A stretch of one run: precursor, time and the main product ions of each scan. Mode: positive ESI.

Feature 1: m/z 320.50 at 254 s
mz_values = { 320.50,320.47,320.54,303.43,289.40,302.44,219.33,245.37,277.43,259.40,320.43,173.54,98.16,303.40 };
intensity_values = { 100,34,28,27,21,9,9,8,7,6,6,6,5,5 };

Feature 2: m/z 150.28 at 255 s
mz_values = { 91.14,119.20,150.28 };
intensity_values = { 100,22,13 };

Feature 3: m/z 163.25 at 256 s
mz_values = { 163.25,148.21,105.14,136.21,145.22,118.18,163.27,91.14,163.28,135.23,79.13,93.15,163.20,117.19 };
intensity_values = { 100,15,10,10,9,7,4,3,3,3,1,1,1,1 };

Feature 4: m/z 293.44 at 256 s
mz_values = { 293.44,275.41,243.35,293.48,293.40,261.38,149.18,275.37,215.33,231.34,73.14,233.36,276.40,173.54 };
intensity_values = { 100,26,14,13,13,11,9,9,8,8,8,6,6,5 };

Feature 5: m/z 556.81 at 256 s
mz_values = { 174.28,124.20,175.29,173.55,83.13,366.58,352.55,173.54,218.32,160.26,110.17,156.26,556.82 };
intensity_values = { 100,14,11,8,8,7,6,6,5,5,5,5,5 };

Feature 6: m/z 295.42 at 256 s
mz_values = { 295.42,295.46,120.20,166.25,295.53,221.31,150.23,235.34,295.50,277.39,177.28,251.39,102.16,277.43 };
intensity_values = { 100,77,56,36,29,29,28,21,19,19,13,13,12,11 };

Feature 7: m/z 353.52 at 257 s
mz_values = { 353.52,219.33,353.56,353.48,292.37,353.45,336.44,335.42,335.46,173.54,290.39,139.18,217.31,261.35 };
intensity_values = { 100,20,14,11,10,10,8,7,6,5,5,5,4,4 };

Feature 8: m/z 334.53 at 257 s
mz_values = { 334.53,334.50,317.46,334.46,317.43,316.50,164.31,303.43,334.57,236.41,243.35,275.37,289.40,294.42 };
intensity_values = { 100,31,13,10,5,4,4,4,4,3,3,3,2,2 };

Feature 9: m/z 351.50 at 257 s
mz_values = { 351.50,351.54,333.47,301.42,310.44,351.47,319.45,334.46,351.58,241.34,291.42,305.45,162.22,205.30 };
intensity_values = { 100,54,27,18,17,16,14,12,8,8,7,7,7,6 };

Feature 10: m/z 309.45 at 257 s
mz_values = { 309.45,309.49,291.39,59.11,309.41,291.42,292.41,277.39,309.53,162.25,264.35,246.32,173.54,273.39 };
intensity_values = { 100,66,30,23,22,22,21,20,14,10,9,9,9,9 };

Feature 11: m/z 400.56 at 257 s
mz_values = { 400.61,365.49,155.19,169.22,347.46,383.51,365.45,164.31,187.25,99.14,111.15,127.16,400.58,383.48 };
intensity_values = { 100,26,20,17,15,15,15,13,12,12,11,11,10,9 };

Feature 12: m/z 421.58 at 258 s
mz_values = { 421.58,421.62,173.54,403.55,404.54,389.52,421.54,421.66,403.51,202.31,111.15,404.58,386.51,375.53 };
intensity_values = { 100,99,33,26,24,16,16,15,14,12,11,10,10,10 };

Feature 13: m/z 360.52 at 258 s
mz_values = { 360.54,360.57,325.41,325.45,360.50,360.51,98.16,138.19,111.15,297.39,86.18,185.35,343.44,72.15 };
intensity_values = { 100,62,21,21,20,18,18,17,14,14,14,14,13,12 };

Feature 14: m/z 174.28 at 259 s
mz_values = { 174.23,139.21,156.26,83.17,111.19,128.23,55.11,69.14,174.28,174.26,93.16,146.20,86.18,138.23 };
intensity_values = { 100,71,71,58,49,40,36,31,23,19,17,16,14,13 };

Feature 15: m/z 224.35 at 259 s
mz_values = { 137.20,62.12,208.30,85.04,162.17,60.10,118.10,173.55,166.25,144.14,103.07,194.24,173.54,81.15 };
intensity_values = { 100,86,77,76,49,39,33,25,24,23,20,20,19,16 };

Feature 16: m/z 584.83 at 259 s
mz_values = { 170.25,173.55,184.35,202.31,284.47,128.20,167.25,173.53,318.43,184.28,584.82,531.68,110.17,333.53 };
intensity_values = { 100,63,42,40,36,22,20,20,20,17,17,15,14,14 };

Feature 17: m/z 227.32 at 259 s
mz_values = { 227.40,96.18,227.38,69.14,79.13,121.22,167.24,227.36,113.22,107.19,139.21,185.29,55.11,227.34 };
intensity_values = { 100,19,14,6,4,3,3,3,3,2,2,2,2,2 };

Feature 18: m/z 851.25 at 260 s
mz_values = { 173.54,187.29,316.46,253.37,361.57,851.25,749.09,200.61,481.89,298.43,236.58,142.23,438.71,610.05 };
intensity_values = { 100,33,15,14,12,12,11,9,9,9,9,9,9,8 };

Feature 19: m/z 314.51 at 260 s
mz_values = { 103.14,314.51,89.15,297.45,240.40,133.22,87.13,131.20,314.49,149.21,251.40,173.54,175.27,147.21 };
intensity_values = { 100,62,60,50,33,30,27,23,23,15,15,12,11,11 };

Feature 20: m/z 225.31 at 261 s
mz_values = { 225.31,164.23,225.35,225.38,161.23,225.42,207.28,179.26,165.25,207.33,133.21,207.32,69.14,165.22 };
intensity_values = { 100,40,34,32,29,26,25,18,14,12,12,12,12,12 };

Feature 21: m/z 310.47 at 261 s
mz_values = { 310.47,310.51,250.39,88.13,192.29,310.54,160.23,310.44,268.42,190.31,165.25,132.21,208.34,149.24 };
intensity_values = { 100,32,16,13,11,7,6,5,5,5,4,4,4,3 };

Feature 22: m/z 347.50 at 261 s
mz_values = { 315.45,347.50,316.45,347.54,347.47,242.34,173.54,287.42,255.37,347.58,227.34 };
intensity_values = { 100,86,16,12,11,8,7,6,5,5,4 };

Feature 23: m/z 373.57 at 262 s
mz_values = { 373.57,227.36,271.40,339.44,129.23,373.54,86.18,373.51,314.49,357.47,84.16,293.39,321.41,357.57 };
intensity_values = { 100,18,17,15,13,11,11,10,8,8,7,7,7,6 };

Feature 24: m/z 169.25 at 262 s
mz_values = { 127.20,169.25,109.17,81.15,151.23,99.14,141.23,123.20,71.12,85.15,95.18,95.14,79.13,169.22 };
intensity_values = { 100,77,39,36,27,25,24,24,21,17,10,9,8,7 };

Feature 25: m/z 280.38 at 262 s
mz_values = { 188.24,280.38,220.30,136.20,206.27,280.47,248.32,113.14,280.43,160.22 };
intensity_values = { 100,71,32,29,17,16,11,11,10,4 };

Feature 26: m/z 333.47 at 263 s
mz_values = { 315.45,333.47,241.34,333.51,316.45,242.34,255.37,301.42,283.39,287.42,333.44 };
intensity_values = { 100,55,21,16,13,8,7,7,6,5,4 };

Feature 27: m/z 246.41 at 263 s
mz_values = { 85.11,246.39,246.41,99.14,246.43,187.28,60.14,246.36 };
intensity_values = { 100,55,54,44,20,16,9,7 };

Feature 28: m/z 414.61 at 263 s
mz_values = { 169.22,155.19,187.25,99.14,173.22,379.52,379.48,127.16,111.15,397.54,361.49,397.51,361.45,414.58 };
intensity_values = { 100,59,29,25,23,22,20,16,16,15,15,13,13,13 };

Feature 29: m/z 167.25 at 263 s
mz_values = { 135.19,85.04,107.17,80.13,108.18,167.25,103.07,108.15,117.16,85.15,107.19,167.24,167.27 };
intensity_values = { 100,38,30,18,17,12,10,9,8,8,6,5,5 };

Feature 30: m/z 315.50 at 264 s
mz_values = { 315.50,254.39,149.21,315.48,315.45,283.45,194.31,297.47,222.33,253.36,315.41,173.54,236.36,281.38 };
intensity_values = { 100,18,12,12,11,8,7,7,6,6,6,5,5,5 };

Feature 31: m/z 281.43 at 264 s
mz_values = { 281.43,120.20,281.39,264.38,263.40,189.25,134.21,221.35,281.47,249.37,281.47,188.24,204.30,136.20 };
intensity_values = { 100,48,26,26,20,19,17,14,14,13,13,12,9,7 };

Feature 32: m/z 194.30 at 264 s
mz_values = { 194.30,167.22,194.31,135.18,173.54,194.35,194.27,179.26,153.21,136.21,150.20,149.19,130.15,150.24 };
intensity_values = { 100,29,28,14,11,10,8,6,6,6,6,5,5,4 };

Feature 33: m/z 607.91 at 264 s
mz_values = { 447.67,589.88,350.52,279.41,448.67,196.29,173.55,173.54,590.89,307.43,84.13,167.25,590.78,170.25 };
intensity_values = { 100,56,39,35,26,24,18,17,16,16,10,8,7,7 };

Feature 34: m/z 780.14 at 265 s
mz_values = { 173.55,576.86,187.29,330.49,173.54,142.23,780.14,577.86,290.46,762.11,743.19,244.56,546.98,450.75 };
intensity_values = { 100,88,78,47,44,44,39,31,25,24,14,14,12,12 };

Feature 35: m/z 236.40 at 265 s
mz_values = { 236.40,236.36,236.44,163.30,236.33,218.37,173.54,162.29,218.33,176.28,164.31,190.35,148.26,177.33 };
intensity_values = { 100,18,14,8,3,3,3,3,3,2,2,2,2,2 };

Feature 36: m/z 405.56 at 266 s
mz_values = { 405.57,286.39,405.53,405.61,154.21,287.39,126.19,173.54,166.23,371.46,387.54,238.32,388.53,256.35 };
intensity_values = { 100,79,22,21,16,9,9,8,8,8,8,8,7,6 };

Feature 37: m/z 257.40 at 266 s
mz_values = { 198.31,128.20,257.38,257.41,111.15,257.44,84.13,83.13,88.16,110.17,211.31,82.15,154.24,109.17 };
intensity_values = { 100,59,46,40,36,26,26,25,24,18,17,16,15,14 };

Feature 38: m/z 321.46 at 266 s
mz_values = { 138.19,126.18,168.23,186.26,144.21,305.45,290.41,305.42,84.13,304.46,291.42,291.39,98.16,304.44 };
intensity_values = { 100,23,22,21,19,12,12,11,9,7,6,6,6,5 };

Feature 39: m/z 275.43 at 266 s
mz_values = { 86.18,275.41,132.23,84.13,275.45,257.38,275.43,275.38,144.21,258.39,198.31,162.24,212.34,243.32 };
intensity_values = { 100,81,50,49,31,30,26,26,23,14,9,8,7,7 };

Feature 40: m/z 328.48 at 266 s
mz_values = { 103.14,265.39,328.50,328.52,328.48,328.54,103.18,99.08,310.47,87.13,59.11,293.39,311.42,265.37 };
intensity_values = { 100,24,21,21,16,15,15,14,12,12,11,11,10,8 };

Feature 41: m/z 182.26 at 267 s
mz_values = { 182.26,182.30,85.15,164.23,108.19,136.21,164.27,182.33,122.18,124.20,95.18,120.20,110.17,150.20 };
intensity_values = { 100,36,25,16,13,11,8,6,6,6,5,4,4,4 };

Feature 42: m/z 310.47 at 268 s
mz_values = { 310.47,88.13,250.39,310.51,252.37,192.29,165.25,149.24,208.34,191.30,132.21,160.23,190.31,310.44 };
intensity_values = { 100,33,17,14,13,12,9,7,7,6,5,4,4,3 };

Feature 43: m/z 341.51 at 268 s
mz_values = { 341.51,282.44,341.55,324.43,326.47,173.54,207.31,307.42,324.47,325.45,323.48,267.40,251.39,168.23 };
intensity_values = { 100,19,10,4,4,4,3,3,3,3,3,2,2,2 };

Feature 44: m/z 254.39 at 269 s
mz_values = { 254.43,254.39,198.28,254.35,208.27,236.36,204.30,236.40,254.37,222.33,222.30,254.46,194.27,240.32 };
intensity_values = { 100,45,42,24,19,16,13,13,11,11,9,9,9,9 };

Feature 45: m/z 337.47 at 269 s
mz_values = { 337.47,337.51,287.39,305.42,337.55,319.45,320.43,173.54,319.48,305.45,320.47,169.22,139.18,292.41 };
intensity_values = { 100,82,34,31,28,22,14,10,9,8,7,7,7,7 };

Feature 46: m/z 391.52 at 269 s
mz_values = { 149.17,168.23,196.25,391.54,243.34,391.58,172.23,116.19,167.20,71.16,391.62,90.14,215.32,150.20 };
intensity_values = { 100,48,32,30,28,27,21,14,12,12,11,11,11,9 };

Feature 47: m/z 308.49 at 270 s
mz_values = { 308.49,308.53,291.42,308.45,265.42,277.39,247.39,120.20,308.42,248.37,290.46,290.43,249.37,202.32 };
intensity_values = { 100,22,18,16,12,7,6,5,5,5,4,4,4,4 };

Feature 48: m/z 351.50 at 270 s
mz_values = { 336.48,336.44,335.49,335.46,321.43,201.29,290.39,321.46,336.51,293.44,318.41,308.42,248.34,318.45 };
intensity_values = { 100,97,95,78,67,52,52,46,43,42,41,41,40,38 };

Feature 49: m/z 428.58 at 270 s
mz_values = { 393.51,411.54,375.48,347.46,428.58,365.48,393.54,375.52,394.51,329.46,329.43,357.45,301.41,111.15 };
intensity_values = { 100,72,56,48,43,42,40,36,30,21,21,21,20,19 };

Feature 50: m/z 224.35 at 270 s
mz_values = { 224.35,114.08,192.29,224.39,93.16,164.27,142.10,165.22,91.14,224.31,121.18,174.26,105.17,79.13 };
intensity_values = { 100,50,35,34,34,24,23,23,18,18,15,14,11,10 };

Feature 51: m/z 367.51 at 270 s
mz_values = { 367.55,367.51,335.46,349.49,350.47,164.23,367.59,196.29,301.39,350.51,111.15,317.43,332.44,83.13 };
intensity_values = { 100,79,43,30,30,30,26,24,19,14,13,13,13,12 };

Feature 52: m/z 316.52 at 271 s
mz_values = { 102.19,316.53,123.24,81.15,62.12,115.15,128.23 };
intensity_values = { 100,59,24,7,6,5,5 };

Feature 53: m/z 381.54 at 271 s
mz_values = { 366.48,349.47,173.25,365.50,349.44,367.50,320.43,173.54,366.52,367.56,89.15,348.45,285.39,303.42 };
intensity_values = { 100,76,72,60,55,52,49,49,47,43,40,39,38,38 };

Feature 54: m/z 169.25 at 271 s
mz_values = { 109.17,111.15,151.23,123.20,169.22,81.15,169.25,79.13,95.18,137.16,83.13,141.19,127.20,107.19 };
intensity_values = { 100,67,33,31,27,21,19,8,7,6,6,5,5,5 };

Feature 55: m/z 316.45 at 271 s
mz_values = { 102.19,316.53,123.24,81.15,62.12,115.15,128.23 };
intensity_values = { 100,73,24,6,5,5,4 };

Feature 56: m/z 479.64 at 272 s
mz_values = { 479.68,479.64,462.61,173.54,173.55,461.61,463.59,462.64,479.60,448.62,445.56,447.58,170.25,388.52 };
intensity_values = { 100,40,36,23,21,18,17,16,12,11,11,10,9,9 };

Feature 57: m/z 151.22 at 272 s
mz_values = { 109.17,123.20,151.22,105.17,151.27,81.15,79.13,151.26,95.18,87.09,95.14,91.14,67.12,100.12 };
intensity_values = { 100,63,44,28,27,27,27,21,16,16,15,15,12,12 };

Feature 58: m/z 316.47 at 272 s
mz_values = { 102.19,316.52,123.24,81.15,62.12,115.15,128.23 };
intensity_values = { 100,67,24,6,5,5,4 };

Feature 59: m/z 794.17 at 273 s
mz_values = { 173.54,187.29,576.86,290.46,577.86,138.19,683.34,253.37,289.26,331.50,208.93,226.69,157.15,177.01 };
intensity_values = { 100,37,17,13,12,11,10,10,9,9,9,8,8,8 };

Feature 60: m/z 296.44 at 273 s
mz_values = { 296.44,250.39,165.25,149.24,296.48,208.34,192.29,238.34,191.30,74.10,132.21,105.17,223.35,178.26 };
intensity_values = { 100,28,17,16,14,13,11,11,9,9,5,5,4,4 };

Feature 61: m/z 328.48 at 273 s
mz_values = { 328.48,211.28,328.52,268.40,193.26,328.54,120.20,293.39,99.08,183.26,165.23,201.29,268.42,117.17 };
intensity_values = { 100,10,5,4,4,4,3,3,2,2,2,2,2,2 };

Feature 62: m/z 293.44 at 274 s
mz_values = { 250.39,165.25,149.24,238.34,192.29,208.34,191.30,74.10,134.23,132.21,263.36,277.39,136.20,277.43 };
intensity_values = { 100,59,51,38,37,36,28,21,20,20,19,16,15,15 };

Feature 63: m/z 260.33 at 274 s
mz_values = { 260.42,260.33,200.25,95.15,111.17,152.23,102.16,109.18,260.39,59.12,135.21,260.46,136.22,214.37 };
intensity_values = { 100,50,41,19,15,7,6,5,4,3,3,2,2,2 };

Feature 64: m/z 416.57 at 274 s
mz_values = { 381.50,363.47,335.44,399.52,416.59,416.62,353.47,317.42,381.53,321.42,289.39,416.56,363.50,382.50 };
intensity_values = { 100,62,55,55,48,40,35,28,27,24,23,23,21,18 };

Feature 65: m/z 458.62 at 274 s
mz_values = { 423.55,263.35,405.52,441.58,377.50,458.64,458.68,196.29,359.47,395.53,458.79,423.51,152.21,405.56 };
intensity_values = { 100,64,55,50,46,41,38,33,29,25,25,24,23,22 };

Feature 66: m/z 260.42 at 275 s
mz_values = { 260.42,260.33,200.25,95.15,111.17,260.39,152.23,102.16,109.18,59.12,135.21,260.46,136.22,201.25 };
intensity_values = { 100,35,30,13,11,5,5,4,4,3,2,2,2,2 };

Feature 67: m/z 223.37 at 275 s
mz_values = { 59.11,89.15,114.08,223.37,142.10,103.18,223.33,160.13,147.25,223.37,163.24,93.16,87.13,132.11 };
intensity_values = { 100,53,34,20,18,18,11,8,7,7,6,5,5,5 };

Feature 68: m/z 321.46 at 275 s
mz_values = { 321.46,271.38,321.50,303.43,201.30,289.40,277.43,321.43,321.54,243.35,173.54,229.32,276.43,276.40 };
intensity_values = { 100,27,25,22,9,8,7,6,6,5,4,4,4,3 };

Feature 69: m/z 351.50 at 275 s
mz_values = { 351.50,351.54,120.20,319.45,351.47,275.41,333.47,334.46,351.58,173.54,310.44,291.42,273.39,316.43 };
intensity_values = { 100,62,59,48,24,23,23,17,17,11,10,9,8,8 };

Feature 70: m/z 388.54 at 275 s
mz_values = { 388.60,353.47,87.13,335.44,307.42,371.56,325.45,89.15,289.39,261.37 };
intensity_values = { 100,63,41,39,29,25,22,21,20,17 };

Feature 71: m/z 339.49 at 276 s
mz_values = { 339.49,339.53,307.43,322.45,321.46,289.40,339.45,339.57,279.41,234.34,304.42,322.41,173.54,261.38 };
intensity_values = { 100,58,29,21,18,10,10,10,8,8,8,7,7,7 };

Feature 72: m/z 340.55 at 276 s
mz_values = { 340.55,340.51,340.48,322.45,264.42,323.45,282.45,262.37,305.40,217.30,340.59,280.40,277.38,322.52 };
intensity_values = { 100,20,11,7,7,5,5,4,4,4,4,4,4,3 };

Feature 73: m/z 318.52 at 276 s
mz_values = { 318.52,318.49,318.45,300.49,300.40,318.47,159.27,301.42,318.41,173.54,72.15,111.15,265.37,259.37 };
intensity_values = { 100,28,5,3,3,3,2,2,2,2,1,1,1,1 };

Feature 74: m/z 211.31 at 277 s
mz_values = { 151.23,107.16,153.21,95.14,211.36,81.11,211.31,165.25 };
intensity_values = { 100,41,34,26,9,8,4,4 };

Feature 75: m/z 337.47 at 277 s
mz_values = { 337.51,337.47,337.55,287.42,319.44,319.48,305.41,320.43,305.45,260.35,292.44,277.39,320.47,292.41 };
intensity_values = { 100,57,42,18,17,17,15,14,14,11,10,7,7,6 };

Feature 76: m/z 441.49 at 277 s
mz_values = { 441.49,283.41,285.43,313.45,284.41,299.42,223.33,271.36,253.37,226.29,314.46,286.43,267.40,258.35 };
intensity_values = { 100,35,19,7,4,4,3,3,3,3,2,2,2,2 };

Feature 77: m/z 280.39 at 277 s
mz_values = { 280.47,280.43,280.40,248.34,262.37,212.34,280.37,220.35,262.40,202.29,280.41,220.31,248.37,262.44 };
intensity_values = { 100,30,24,16,9,9,8,5,5,5,5,5,4,4 };

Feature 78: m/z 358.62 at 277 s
mz_values = { 358.62,228.39,114.20,245.43,358.56,358.52,341.58,323.43,227.40,341.46,147.24,132.23,305.40,340.60 };
intensity_values = { 100,33,30,24,14,11,11,10,10,9,8,7,7,6 };

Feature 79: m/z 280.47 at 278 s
mz_values = { 280.47,212.34,248.34,180.32,220.35,262.37,217.25,249.37,263.40,127.16,199.22 };
intensity_values = { 100,14,8,5,4,4,3,3,3,2,1 };

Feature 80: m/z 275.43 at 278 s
mz_values = { 86.18,132.23,275.41,84.13,144.21,258.39,275.43,275.45,275.38,243.35,257.38,198.31,116.19,215.33 };
intensity_values = { 100,78,72,54,34,25,24,18,17,15,13,9,9,8 };

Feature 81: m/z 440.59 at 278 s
mz_values = { 283.41,285.43,313.45,299.42,223.33,226.29,253.37,271.36,258.35,314.46,405.52,440.63,297.44,423.55 };
intensity_values = { 100,57,21,11,8,8,8,7,7,7,6,6,6,6 };

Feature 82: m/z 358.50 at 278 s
mz_values = { 358.62,228.39,114.20,245.43,358.56,147.24,341.58,227.40,358.58,323.43,340.60,358.52,341.46,305.40 };
intensity_values = { 100,27,25,21,19,17,12,10,9,8,7,7,7,5 };

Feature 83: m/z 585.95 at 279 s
mz_values = { 585.95,102.19,202.31,284.47,385.65,551.68,123.24,173.55,86.18,533.65,217.37,138.19,302.50,585.80 };
intensity_values = { 100,38,23,8,7,6,6,6,5,5,5,4,4,4 };

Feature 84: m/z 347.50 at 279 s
mz_values = { 347.50,315.45,347.54,347.47,283.39,316.45,173.54,287.42,241.34,255.37,329.48,313.44,313.40,329.44 };
intensity_values = { 100,58,20,14,11,10,9,7,6,6,5,4,4,4 };

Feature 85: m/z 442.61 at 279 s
mz_values = { 442.49,407.54,425.57,389.51,442.61,284.41,407.50,361.49,343.46,425.53,286.43,315.44,407.57,426.56 };
intensity_values = { 100,74,50,45,43,39,34,31,26,24,21,21,20,20 };

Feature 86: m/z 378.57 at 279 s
mz_values = { 378.57,378.60,378.53,250.33,361.50,232.31,347.47,319.45,378.49,337.47,338.46,317.46,333.48,360.46 };
intensity_values = { 100,50,32,28,24,17,12,10,8,7,6,5,5,4 };

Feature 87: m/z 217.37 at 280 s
mz_values = { 86.18,146.26,217.31,175.26,149.21,121.18,157.29,217.35,79.13,85.11,93.16,158.19,95.18,81.15 };
intensity_values = { 100,87,36,35,21,20,13,11,11,11,9,8,8,8 };

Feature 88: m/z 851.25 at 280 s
mz_values = { 173.54,173.26,316.46,173.55,530.77,851.26,138.19,317.47,613.07,449.74,318.16,631.56,306.66,279.80 };
intensity_values = { 100,34,31,20,15,15,13,12,11,11,10,10,10,10 };

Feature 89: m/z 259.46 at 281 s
mz_values = { 259.46,114.20,242.42,146.26,69.14,129.22,96.18,227.40,156.29,79.13,97.16 };
intensity_values = { 100,90,85,50,26,20,10,7,6,5,5 };

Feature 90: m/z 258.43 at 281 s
mz_values = { 258.40,258.43,258.44,114.20,242.41,146.26,69.14,86.18,258.46,240.36,258.37,163.24,241.35,138.23 };
intensity_values = { 100,76,34,34,32,23,14,12,12,11,11,10,9,9 };

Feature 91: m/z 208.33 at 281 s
mz_values = { 85.04,208.33,103.07,144.14,208.34,126.11,181.25,121.10,208.38,208.30,162.17 };
intensity_values = { 100,30,23,18,18,16,11,10,7,7,4 };

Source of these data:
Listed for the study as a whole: Synechococcus, environmental samples
Instrument: Orbitrap ID-X
Material: marine dissolved organic matter
Extract: PPL solid-phase extraction
Method: Orbitrap ID-X, positive mode, MS2
Project: DOM Interlab-LCMS 2021 - lab13
